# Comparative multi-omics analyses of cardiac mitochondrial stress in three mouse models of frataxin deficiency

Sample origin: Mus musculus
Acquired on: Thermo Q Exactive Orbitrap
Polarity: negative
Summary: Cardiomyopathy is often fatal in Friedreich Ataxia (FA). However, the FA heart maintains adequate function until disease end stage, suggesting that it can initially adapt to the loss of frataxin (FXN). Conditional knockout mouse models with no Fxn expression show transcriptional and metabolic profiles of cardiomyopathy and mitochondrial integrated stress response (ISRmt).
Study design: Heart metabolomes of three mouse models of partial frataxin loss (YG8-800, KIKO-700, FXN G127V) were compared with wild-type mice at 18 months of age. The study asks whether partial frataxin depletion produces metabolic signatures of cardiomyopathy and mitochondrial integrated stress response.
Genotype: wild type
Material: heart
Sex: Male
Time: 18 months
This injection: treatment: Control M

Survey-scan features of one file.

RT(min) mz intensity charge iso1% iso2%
7.94 313.039 5.1e4 - - -
7.94 114.002 2.0e4 - - -
7.94 119.025 1.9e4 - - -
7.94 138.028 1.9e4 - - -
7.98 435.013 2.3e4 - - -
7.98 206.991 2.2e4 - - -
8.00 280.067 5.1e4 - - -
8.00 278.027 4.5e4 - - -
8.00 173.093 3.3e4 - - -
8.02 248.017 5.8e4 - - -
8.02 262.048 3.9e4 - - -
8.02 232.037 3.4e4 - - -
8.02 186.041 1.8e4 - - -
8.04 146.983 1.1e5 - - -
8.06 389.037 9.0e4 - - -
8.06 157.025 1.8e4 - - -
8.08 203.014 6.0e4 - - -
8.08 373.060 5.6e4 - - -
8.08 389.025 2.5e4 - - -
8.08 328.045 2.2e4 - - -
8.10 293.033 1.3e5 - - -
8.10 72.993 1.2e5 - - -
8.10 146.082 1.0e5 - - -
8.10 121.031 2.9e4 - - -
8.12 323.109 6.0e4 - - -
8.12 157.011 2.6e4 - - -
8.14 174.002 7.4e4 - - -
8.14 343.049 6.4e4 - - -
8.14 300.112 3.0e4 - - -
8.16 202.041 9.7e4 - - -
8.16 419.048 3.0e4 - - -
8.18 263.040 8.9e4 - - -
8.18 119.947 8.9e4 - - -
8.18 271.051 8.1e4 - - -
8.18 217.011 6.4e4 - - -
8.18 101.061 6.0e4 - - -
8.22 189.046 1.0e5 - - -
8.22 281.051 9.5e4 - - -
8.22 255.108 5.7e4 - - -
8.22 148.980 3.2e4 - - -
